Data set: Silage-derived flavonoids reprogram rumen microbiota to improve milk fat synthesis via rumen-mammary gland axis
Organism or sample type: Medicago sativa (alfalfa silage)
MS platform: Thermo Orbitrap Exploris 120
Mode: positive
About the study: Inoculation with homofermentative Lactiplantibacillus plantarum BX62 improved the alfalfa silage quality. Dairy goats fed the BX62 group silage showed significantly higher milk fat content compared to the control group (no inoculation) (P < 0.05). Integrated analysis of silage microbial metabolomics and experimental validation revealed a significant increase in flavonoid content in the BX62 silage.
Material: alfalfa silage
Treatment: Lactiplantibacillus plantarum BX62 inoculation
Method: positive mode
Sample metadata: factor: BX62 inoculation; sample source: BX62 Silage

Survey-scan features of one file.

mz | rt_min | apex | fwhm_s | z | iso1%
155.106 | 3.85 | 1.7e6 | 5 | - | -
459.383 | 3.85 | 1.5e6 | 3 | - | -
173.117 | 3.85 | 1.4e6 | 4 | - | -
329.232 | 3.86 | 8.7e6 | 4 | 1 | 19
693.419 | 3.86 | 7.0e6 | 3 | 1 | 39
269.211 | 3.86 | 5.2e6 | 3 | 1 | 16
635.416 | 3.86 | 2.9e6 | 4 | 1 | 42
369.315 | 3.86 | 2.8e6 | 3 | 1 | 26
223.169 | 3.86 | 2.1e6 | 5 | - | -
275.162 | 3.86 | 2.0e6 | 3 | - | -
385.271 | 3.86 | 1.8e6 | 3 | - | -
375.274 | 3.86 | 1.6e6 | 4 | - | -
289.237 | 3.86 | 9.9e6 | 2 | 1 | 17
444.260 | 3.86 | 7.9e6 | 4 | 1 | 23
286.310 | 3.86 | 7.9e6 | 4 | 1 | 21
397.256 | 3.86 | 5.0e6 | 5 | 1 | 23
250.178 | 3.86 | 4.1e6 | 3 | - | -
464.299 | 3.86 | 3.3e6 | 8 | 1 | 29
193.158 | 3.86 | 1.9e6 | 4 | - | -
376.246 | 3.86 | 1.9e6 | 5 | - | -
327.193 | 3.86 | 1.8e6 | 3 | - | -
591.343 | 3.86 | 1.8e6 | 3 | 1 | 45
479.097 | 3.86 | 1.5e6 | 3 | - | -
356.279 | 3.87 | 8.8e6 | 3 | 1 | 23
378.261 | 3.87 | 8.7e6 | 3 | 1 | 21
228.196 | 3.87 | 7.4e6 | 3 | 1 | 12
347.316 | 3.87 | 4.4e6 | 3 | 1 | 27
217.195 | 3.87 | 4.2e6 | 3 | 1 | 20
361.235 | 3.87 | 3.9e6 | 13 | 1 | 23
442.316 | 3.87 | 3.8e6 | 5 | 1 | 32
329.305 | 3.87 | 2.4e6 | 3 | - | -
345.167 | 3.87 | 2.1e6 | 5 | - | -
825.427 | 3.87 | 1.3e6 | 4 | 1 | 44
552.332 | 3.88 | 5.2e6 | 3 | 1 | 34
811.447 | 3.88 | 3.2e6 | 4 | 1 | 48
518.348 | 3.88 | 3.0e6 | 3 | 1 | 30
493.389 | 3.88 | 2.2e6 | 3 | 1 | 34
305.173 | 3.88 | 1.9e6 | 10 | - | -
85.101 | 3.88 | 1.6e6 | 118 | - | -
324.216 | 3.88 | 1.3e6 | 12 | - | -
253.180 | 3.88 | 8.4e6 | 4 | 1 | 16
257.190 | 3.88 | 5.2e6 | 7 | 1 | 19
217.159 | 3.89 | 8.3e6 | 4 | 1 | 16
310.209 | 3.89 | 3.2e6 | 10 | - | -
189.164 | 3.89 | 2.7e6 | 3 | - | -
423.272 | 3.89 | 1.7e6 | 10 | - | -
207.174 | 3.89 | 1.7e6 | 4 | - | -
239.179 | 3.89 | 1.4e6 | 8 | - | -
389.123 | 3.89 | 1.3e6 | 3 | - | -
416.247 | 3.89 | 7.2e6 | 4 | 1 | 22
314.139 | 3.89 | 3.6e6 | 3 | 1 | 19
313.070 | 3.89 | 2.1e6 | 3 | - | -
1045.521 | 3.89 | 1.6e6 | 5 | 1 | 67
411.322 | 3.89 | 1.4e6 | 4 | - | -
277.141 | 3.90 | 6.0e6 | 3 | 1 | 14
255.159 | 3.90 | 4.1e6 | 3 | - | -
381.240 | 3.90 | 1.9e6 | 4 | - | -
425.251 | 3.90 | 1.5e6 | 4 | - | -
315.086 | 3.90 | 1.4e6 | 3 | - | -
304.300 | 3.91 | 2.2e6 | 4 | 1 | 25
343.284 | 3.91 | 1.7e6 | 4 | - | -
269.175 | 3.91 | 1.5e6 | 3 | - | -
959.520 | 3.91 | 6.3e6 | 4 | 1 | 55
434.384 | 3.91 | 4.5e6 | 3 | 1 | 28
325.274 | 3.91 | 4.0e6 | 4 | 1 | 22
478.337 | 3.91 | 2.5e6 | 4 | 1 | 32
263.125 | 3.91 | 2.1e6 | 3 | - | -
981.504 | 3.91 | 2.0e6 | 4 | 1 | 60
223.133 | 3.91 | 1.6e6 | 3 | - | -
273.185 | 3.92 | 7.6e6 | 6 | 1 | 20
273.258 | 3.92 | 5.4e6 | 3 | 1 | 17
207.138 | 3.92 | 4.9e6 | 3 | 1 | 16
383.256 | 3.92 | 2.8e6 | 3 | - | -
673.392 | 3.92 | 2.3e6 | 4 | 1 | 34
503.337 | 3.92 | 2.0e6 | 4 | 1 | 27
225.148 | 3.92 | 1.9e6 | 3 | - | -
615.387 | 3.92 | 1.5e6 | 4 | - | -
289.180 | 3.93 | 9.7e6 | 3 | 1 | 18
309.279 | 3.93 | 8.5e6 | 7 | 1 | 22
329.172 | 3.93 | 7.8e6 | 3 | 1 | 21
289.252 | 3.93 | 5.5e6 | 4 | 1 | 20
347.162 | 3.93 | 3.0e6 | 4 | - | -
659.413 | 3.93 | 2.6e6 | 4 | 1 | 42
899.463 | 3.93 | 2.6e6 | 4 | 1 | 52
326.232 | 3.93 | 2.1e6 | 3 | - | -
457.332 | 3.93 | 1.9e6 | 4 | 1 | 27
633.399 | 3.93 | 1.7e6 | 4 | - | -
974.496 | 3.93 | 1.5e6 | 4 | 1 | 61
327.289 | 3.93 | 3.4e6 | 4 | 1 | 22
431.265 | 3.93 | 2.4e6 | 3 | 1 | 25
651.410 | 3.93 | 1.7e6 | 5 | 1 | 41
285.075 | 3.94 | 4.7e6 | 3 | 1 | 23
434.301 | 3.94 | 3.6e6 | 4 | 1 | 30
1099.531 | 3.94 | 1.3e6 | 4 | 1 | 65
930.468 | 3.94 | 1.3e6 | 3 | 1 | 57
661.428 | 3.94 | 1.8e6 | 4 | 1 | 35
318.205 | 3.94 | 1.4e6 | 3 | - | -
355.246 | 3.95 | 7.7e6 | 8 | - | -
304.284 | 3.95 | 7.2e6 | 3 | 1 | 22
658.561 | 3.95 | 4.4e6 | 4 | 1 | 48
286.274 | 3.95 | 4.1e6 | 4 | 1 | 22
333.263 | 3.95 | 3.8e6 | 7 | 1 | 18
418.317 | 3.95 | 1.3e6 | 6 | - | -
660.577 | 3.96 | 8.9e6 | 3 | 1 | 39
448.326 | 3.96 | 2.0e6 | 4 | - | -
268.263 | 3.96 | 1.9e6 | 3 | - | -
757.594 | 3.96 | 1.9e6 | 5 | 1 | 51
936.494 | 3.96 | 1.6e6 | 3 | 1 | 53
775.387 | 3.96 | 1.5e6 | 5 | - | -
248.165 | 3.96 | 1.4e6 | 3 | - | -
658.489 | 3.96 | 1.3e6 | 3 | - | -
646.525 | 3.96 | 1.0e7 | 4 | 1 | 41
640.478 | 3.96 | 3.1e6 | 4 | - | -
261.145 | 3.96 | 1.4e6 | 3 | - | -
837.460 | 3.96 | 1.3e6 | 4 | - | -
644.509 | 3.97 | 4.6e6 | 6 | 1 | 43
648.540 | 3.97 | 4.4e6 | 3 | 1 | 39
376.259 | 3.97 | 4.1e6 | 3 | 1 | 26
642.493 | 3.97 | 3.6e6 | 4 | 1 | 43
662.592 | 3.97 | 3.6e6 | 4 | 1 | 41
330.264 | 3.97 | 3.5e6 | 5 | - | -
957.505 | 3.97 | 3.4e6 | 9 | 1 | 52
203.179 | 3.97 | 2.7e6 | 7 | - | -
255.065 | 3.97 | 2.4e6 | 3 | - | -
229.143 | 3.97 | 2.1e6 | 3 | - | -
169.122 | 3.97 | 2.1e6 | 4 | - | -
239.164 | 3.97 | 1.9e6 | 3 | - | -
274.201 | 3.97 | 1.6e6 | 3 | - | -
691.403 | 3.97 | 1.6e6 | 4 | - | -
638.535 | 3.97 | 1.5e6 | 3 | - | -
810.680 | 3.97 | 1.3e6 | 3 | - | -
686.520 | 3.97 | 7.3e6 | 3 | 1 | 44
295.190 | 3.97 | 7.1e6 | 3 | 1 | 18
691.536 | 3.97 | 6.7e6 | 2 | 1 | 42
428.266 | 3.97 | 5.8e6 | 3 | 1 | 24
688.535 | 3.97 | 4.4e6 | 5 | - | -
398.241 | 3.97 | 4.1e6 | 3 | 1 | 30
393.286 | 3.97 | 3.7e6 | 3 | 1 | 22
351.156 | 3.97 | 3.0e6 | 3 | 1 | 21
103.086 | 3.97 | 3.0e6 | 4 | - | -
295.130 | 3.97 | 2.8e6 | 3 | - | -
271.190 | 3.97 | 2.3e6 | 3 | - | -
321.167 | 3.97 | 1.8e6 | 5 | - | -
283.097 | 3.97 | 1.7e6 | 3 | - | -
559.362 | 3.97 | 1.5e6 | 4 | - | -
979.489 | 3.97 | 1.4e6 | 4 | 1 | 63
674.555 | 3.97 | 1.3e6 | 5 | 1 | 51
313.201 | 3.97 | 1.3e6 | 3 | - | -
700.536 | 3.97 | 1.3e6 | 4 | - | -
393.225 | 3.98 | 8.8e6 | 8 | 1 | 25
336.223 | 3.98 | 6.7e6 | 7 | 1 | 13
307.227 | 3.98 | 6.2e6 | 5 | 1 | 21
187.133 | 3.98 | 3.3e6 | 3 | - | -
109.101 | 3.98 | 3.3e6 | 4 | - | -
656.546 | 3.98 | 3.3e6 | 3 | 1 | 38
388.269 | 3.98 | 3.2e6 | 4 | 1 | 26
338.267 | 3.98 | 2.3e6 | 7 | - | -
835.444 | 3.98 | 2.0e6 | 4 | 1 | 42
670.524 | 3.98 | 1.9e6 | 10 | - | -
261.184 | 3.98 | 1.7e6 | 5 | - | -
826.677 | 3.98 | 1.4e6 | 4 | 1 | 54
641.481 | 3.98 | 1.3e6 | 4 | - | -
813.462 | 3.99 | 4.6e6 | 4 | 1 | 45
672.539 | 3.99 | 4.5e6 | 4 | 1 | 51
351.194 | 3.99 | 4.4e6 | 7 | 1 | 19
665.389 | 3.99 | 4.0e6 | 3 | 1 | 36
381.204 | 3.99 | 2.7e6 | 5 | - | -
409.198 | 3.99 | 1.4e6 | 4 | - | -
360.274 | 3.99 | 6.7e6 | 5 | 1 | 21
687.371 | 3.99 | 6.0e6 | 4 | 1 | 40
922.697 | 3.99 | 5.3e6 | 3 | 1 | 70
647.379 | 3.99 | 3.6e6 | 4 | 1 | 46
427.353 | 3.99 | 3.0e6 | 3 | 1 | 33
471.347 | 3.99 | 2.8e6 | 4 | 1 | 43
689.539 | 3.99 | 1.8e6 | 5 | 1 | 59
589.410 | 3.99 | 1.4e6 | 3 | - | -
980.667 | 3.99 | 1.3e6 | 2 | 1 | 70
607.421 | 3.99 | 1.3e6 | 3 | - | -
329.172 | 4.00 | 1.0e7 | 3 | 1 | 18
624.447 | 4.00 | 9.1e6 | 3 | 1 | 38
257.190 | 4.00 | 8.0e6 | 3 | 1 | 21
439.357 | 4.00 | 6.6e6 | 4 | 1 | 27
421.346 | 4.00 | 2.4e6 | 3 | 1 | 27
682.416 | 4.00 | 1.9e6 | 4 | 1 | 51
345.145 | 4.00 | 1.8e6 | 3 | - | -
629.369 | 4.00 | 1.7e6 | 3 | - | -
453.336 | 4.00 | 1.7e6 | 5 | - | -
475.378 | 4.00 | 1.6e6 | 4 | - | -
239.179 | 4.00 | 1.3e6 | 3 | - | -
533.381 | 4.01 | 1.8e6 | 7 | 1 | 39
671.558 | 4.01 | 1.4e6 | 3 | - | -
391.209 | 4.01 | 1.3e6 | 14 | - | -
287.128 | 4.01 | 1.3e6 | 2 | - | -
347.162 | 4.01 | 3.5e6 | 3 | 1 | 23
639.387 | 4.01 | 1.9e6 | 2 | - | -
411.235 | 4.01 | 1.3e6 | 4 | - | -
253.141 | 4.02 | 2.9e6 | 3 | - | -
660.538 | 4.02 | 1.9e6 | 6 | 1 | 43
342.227 | 4.03 | 2.6e6 | 4 | 1 | 25
231.159 | 4.03 | 1.5e6 | 3 | - | -
85.076 | 4.03 | 9.0e6 | 4 | - | -
183.138 | 4.03 | 3.2e6 | 3 | - | -
380.277 | 4.03 | 3.1e6 | 3 | 1 | 21
811.447 | 4.03 | 2.9e6 | 5 | 1 | 38
323.184 | 4.03 | 2.4e6 | 9 | - | -
345.263 | 4.03 | 2.2e6 | 5 | - | -
284.295 | 4.03 | 2.0e6 | 6 | - | -
517.387 | 4.03 | 1.4e6 | 7 | - | -
364.209 | 4.03 | 1.3e6 | 3 | - | -
448.292 | 4.04 | 6.8e6 | 3 | 1 | 24
358.295 | 4.04 | 5.6e6 | 7 | 1 | 22
299.164 | 4.04 | 2.6e6 | 4 | 1 | 25
378.261 | 4.04 | 2.0e6 | 5 | - | -
261.112 | 4.04 | 1.8e6 | 3 | - | -
630.527 | 4.05 | 3.0e6 | 10 | 1 | 35
346.258 | 4.05 | 2.5e6 | 9 | - | -
319.188 | 4.05 | 2.2e6 | 5 | - | -
413.337 | 4.05 | 2.1e6 | 3 | 1 | 30
209.153 | 4.05 | 2.0e6 | 5 | - | -
643.276 | 4.05 | 1.7e6 | 3 | 1 | 41
82.065 | 4.05 | 6.2e6 | 48 | - | -
490.332 | 4.05 | 5.3e6 | 3 | 1 | 39
321.204 | 4.05 | 3.5e6 | 5 | - | -
424.305 | 4.05 | 2.5e6 | 6 | - | -
333.263 | 4.05 | 2.3e6 | 3 | - | -
353.209 | 4.05 | 2.3e6 | 3 | - | -
287.236 | 4.05 | 2.1e6 | 11 | - | -
418.262 | 4.05 | 1.7e6 | 3 | - | -
221.190 | 4.05 | 1.3e6 | 8 | - | -
283.060 | 4.06 | 8.4e6 | 3 | 1 | 16
673.392 | 4.06 | 3.9e6 | 4 | 1 | 42
464.298 | 4.06 | 3.6e6 | 5 | 1 | 24
651.410 | 4.06 | 2.6e6 | 4 | 1 | 39
615.387 | 4.06 | 2.0e6 | 3 | 1 | 35
369.262 | 4.06 | 1.3e6 | 3 | - | -
285.206 | 4.06 | 1.3e6 | 4 | - | -
633.399 | 4.06 | 3.0e6 | 4 | 1 | 37
361.199 | 4.06 | 1.8e6 | 7 | - | -
583.255 | 4.06 | 1.3e6 | 3 | - | -
85.076 | 4.07 | 9.7e6 | 4 | - | -
103.086 | 4.07 | 3.3e6 | 1 | - | -
261.221 | 4.07 | 2.5e6 | 7 | 1 | 19
265.141 | 4.07 | 1.8e6 | 4 | - | -
376.212 | 4.07 | 1.3e6 | 4 | - | -
469.331 | 4.08 | 2.4e6 | 5 | - | -
362.231 | 4.08 | 2.3e6 | 3 | - | -
363.215 | 4.08 | 2.2e6 | 14 | - | -
339.216 | 4.08 | 1.3e6 | 8 | - | -
364.225 | 4.08 | 2.9e6 | 5 | - | -
369.180 | 4.08 | 2.4e6 | 6 | - | -
409.293 | 4.08 | 2.0e6 | 11 | 1 | 28
411.308 | 4.08 | 1.6e6 | 4 | - | -
288.290 | 4.08 | 1.3e6 | 5 | - | -
663.374 | 4.08 | 1.3e6 | 5 | 1 | 47
314.342 | 4.09 | 5.4e6 | 4 | 1 | 23
282.279 | 4.09 | 5.2e6 | 6 | 1 | 19
971.484 | 4.09 | 4.8e6 | 4 | 1 | 54
603.426 | 4.09 | 2.7e6 | 3 | 1 | 37
451.284 | 4.09 | 2.2e6 | 8 | 1 | 29
993.466 | 4.09 | 2.1e6 | 4 | 1 | 60
400.342 | 4.09 | 2.1e6 | 3 | 1 | 32
645.363 | 4.09 | 1.5e6 | 5 | 1 | 41
1045.520 | 4.09 | 1.3e6 | 6 | - | -
367.246 | 4.10 | 7.7e6 | 7 | 1 | 21
436.317 | 4.10 | 5.8e6 | 4 | 1 | 27
309.242 | 4.10 | 2.8e6 | 6 | - | -
369.203 | 4.10 | 2.8e6 | 5 | 1 | 22
470.340 | 4.10 | 1.9e6 | 4 | - | -
348.274 | 4.10 | 3.9e6 | 4 | - | -
380.276 | 4.10 | 2.9e6 | 3 | 1 | 23
362.290 | 4.10 | 2.1e6 | 4 | 1 | 24
227.164 | 4.10 | 1.6e6 | 5 | - | -
294.279 | 4.11 | 1.6e6 | 5 | - | -
671.376 | 4.11 | 1.6e6 | 4 | - | -
471.347 | 4.12 | 7.1e6 | 3 | 1 | 33
312.290 | 4.12 | 4.4e6 | 4 | 1 | 22
249.109 | 4.12 | 3.3e6 | 3 | - | -
594.400 | 4.12 | 1.4e6 | 4 | - | -
656.545 | 4.12 | 2.4e6 | 4 | 1 | 45
599.356 | 4.12 | 2.1e6 | 4 | 1 | 40
253.141 | 4.12 | 2.0e6 | 3 | - | -
453.336 | 4.12 | 1.6e6 | 4 | - | -
231.159 | 4.12 | 1.5e6 | 3 | - | -
325.235 | 4.13 | 4.6e6 | 3 | 1 | 14
674.556 | 4.13 | 4.4e6 | 3 | 1 | 44
191.143 | 4.13 | 4.1e6 | 3 | - | -
285.242 | 4.13 | 4.1e6 | 3 | 1 | 17
425.378 | 4.13 | 4.1e6 | 4 | 1 | 29
672.540 | 4.13 | 3.5e6 | 4 | 1 | 42
323.221 | 4.13 | 2.9e6 | 4 | - | -
336.252 | 4.13 | 2.2e6 | 3 | - | -
233.153 | 4.13 | 1.8e6 | 6 | - | -
303.253 | 4.13 | 1.6e6 | 3 | - | -
358.235 | 4.13 | 1.4e6 | 3 | - | -
846.484 | 4.13 | 1.4e6 | 4 | 1 | 50
619.420 | 4.14 | 8.1e6 | 4 | 1 | 38
395.219 | 4.14 | 7.7e6 | 4 | 1 | 23
241.180 | 4.14 | 7.0e6 | 4 | 1 | 14
437.193 | 4.14 | 5.7e6 | 3 | 1 | 27
672.468 | 4.14 | 4.7e6 | 4 | 1 | 41
847.408 | 4.14 | 3.9e6 | 4 | 1 | 50
213.148 | 4.14 | 2.6e6 | 9 | - | -
730.488 | 4.14 | 2.5e6 | 3 | 1 | 43
329.172 | 4.14 | 2.2e6 | 3 | - | -
443.389 | 4.14 | 2.0e6 | 4 | 1 | 39
851.439 | 4.14 | 1.7e6 | 5 | 1 | 53
458.254 | 4.14 | 1.5e6 | 3 | - | -
460.270 | 4.14 | 1.4e6 | 6 | - | -
432.238 | 4.14 | 7.7e6 | 3 | 1 | 22
320.258 | 4.14 | 6.5e6 | 5 | 1 | 23
360.251 | 4.14 | 2.5e6 | 4 | - | -
453.167 | 4.14 | 2.3e6 | 3 | 1 | 31
267.195 | 4.14 | 2.3e6 | 3 | - | -
732.504 | 4.14 | 2.2e6 | 3 | 1 | 50
330.300 | 4.14 | 2.0e6 | 4 | - | -
497.324 | 4.14 | 1.5e6 | 3 | - | -
517.386 | 4.15 | 8.6e6 | 3 | 1 | 31
281.211 | 4.15 | 6.2e6 | 4 | - | -
442.375 | 4.15 | 2.8e6 | 3 | - | -
354.336 | 4.15 | 2.4e6 | 5 | 1 | 25
281.247 | 4.15 | 1.8e6 | 4 | - | -
263.237 | 4.15 | 1.3e6 | 3 | - | -
319.188 | 4.15 | 6.4e6 | 3 | 1 | 18
400.305 | 4.15 | 4.1e6 | 3 | 1 | 23
279.195 | 4.15 | 4.1e6 | 3 | 1 | 17
297.206 | 4.15 | 3.4e6 | 3 | 1 | 20
1059.500 | 4.15 | 1.4e6 | 5 | - | -
103.086 | 4.16 | 4.4e6 | 5 | - | -
76.039 | 4.16 | 3.1e6 | 7 | - | -
305.211 | 4.17 | 6.0e6 | 5 | 1 | 20
345.203 | 4.17 | 3.4e6 | 5 | - | -
610.504 | 4.17 | 2.2e6 | 8 | 1 | 44
331.248 | 4.17 | 3.9e6 | 4 | - | -
335.257 | 4.17 | 3.4e6 | 5 | 1 | 15
462.415 | 4.17 | 1.9e6 | 4 | 1 | 26
85.084 | 4.18 | 8.4e6 | 76 | - | -
217.158 | 4.18 | 4.8e6 | 5 | 1 | 18
221.153 | 4.18 | 4.0e6 | 8 | 1 | 16
219.174 | 4.18 | 3.5e6 | 6 | - | -
199.148 | 4.18 | 2.6e6 | 4 | - | -
201.164 | 4.18 | 2.1e6 | 4 | - | -
428.300 | 4.18 | 1.5e6 | 8 | - | -
185.132 | 4.18 | 1.3e6 | 4 | - | -
354.284 | 4.18 | 1.3e6 | 3 | - | -
359.279 | 4.18 | 8.2e6 | 5 | 1 | 22
237.185 | 4.18 | 7.9e6 | 3 | 1 | 17
253.180 | 4.18 | 5.6e6 | 4 | 1 | 17
172.169 | 4.18 | 3.7e6 | 3 | - | -
299.055 | 4.18 | 2.7e6 | 2 | - | -
442.316 | 4.18 | 2.3e6 | 5 | 1 | 32
310.237 | 4.18 | 2.3e6 | 5 | - | -
189.164 | 4.18 | 2.2e6 | 4 | - | -
207.174 | 4.18 | 1.8e6 | 5 | - | -
440.300 | 4.18 | 1.7e6 | 6 | - | -
673.392 | 4.18 | 1.7e6 | 4 | 1 | 40
267.156 | 4.18 | 1.6e6 | 3 | - | -
203.143 | 4.18 | 1.4e6 | 4 | - | -
173.132 | 4.18 | 1.3e6 | 12 | - | -
354.263 | 4.19 | 6.9e6 | 4 | 1 | 24
341.268 | 4.19 | 5.0e6 | 6 | 1 | 18
356.279 | 4.19 | 5.0e6 | 5 | 1 | 28
473.362 | 4.19 | 2.4e6 | 6 | - | -
400.269 | 4.19 | 1.7e6 | 5 | - | -
451.267 | 4.19 | 1.7e6 | 4 | - | -
207.138 | 4.19 | 1.6e6 | 5 | - | -
345.263 | 4.19 | 1.6e6 | 5 | - | -
363.177 | 4.19 | 1.3e6 | 4 | - | -
343.295 | 4.20 | 2.5e6 | 3 | - | -
265.216 | 4.20 | 2.2e6 | 5 | - | -
687.371 | 4.20 | 2.1e6 | 3 | - | -
408.274 | 4.20 | 2.1e6 | 3 | - | -
655.276 | 4.20 | 1.7e6 | 3 | 1 | 34
351.193 | 4.20 | 6.5e6 | 5 | 1 | 22
259.205 | 4.20 | 3.6e6 | 4 | 1 | 22
288.253 | 4.20 | 2.7e6 | 3 | - | -
255.195 | 4.20 | 1.9e6 | 5 | - | -
391.245 | 4.21 | 5.9e6 | 6 | 1 | 26
375.214 | 4.21 | 5.7e6 | 6 | 1 | 25
383.277 | 4.21 | 3.1e6 | 3 | 1 | 25
955.488 | 4.21 | 1.7e6 | 3 | 1 | 53
472.291 | 4.21 | 1.6e6 | 5 | - | -
199.133 | 4.21 | 1.4e6 | 4 | - | -
181.122 | 4.22 | 6.8e6 | 4 | 1 | 13
344.243 | 4.22 | 3.1e6 | 6 | - | -
361.295 | 4.22 | 1.9e6 | 3 | - | -
1029.525 | 4.22 | 1.8e6 | 3 | 1 | 65
253.162 | 4.22 | 1.7e6 | 3 | - | -
675.408 | 4.22 | 4.8e6 | 3 | 1 | 41
670.452 | 4.22 | 3.2e6 | 3 | 1 | 45
87.091 | 4.22 | 1.5e6 | 3 | - | -
277.180 | 4.23 | 7.3e6 | 3 | - | -
439.357 | 4.23 | 6.7e6 | 3 | 1 | 35
325.237 | 4.23 | 4.9e6 | 3 | 1 | 20
279.156 | 4.23 | 4.8e6 | 3 | 1 | 17
295.190 | 4.23 | 4.4e6 | 3 | 1 | 20
307.263 | 4.23 | 3.2e6 | 5 | 1 | 24
370.258 | 4.23 | 2.6e6 | 5 | 1 | 23
257.175 | 4.23 | 2.2e6 | 3 | - | -
421.346 | 4.23 | 1.8e6 | 3 | 1 | 33
239.164 | 4.23 | 1.5e6 | 6 | - | -
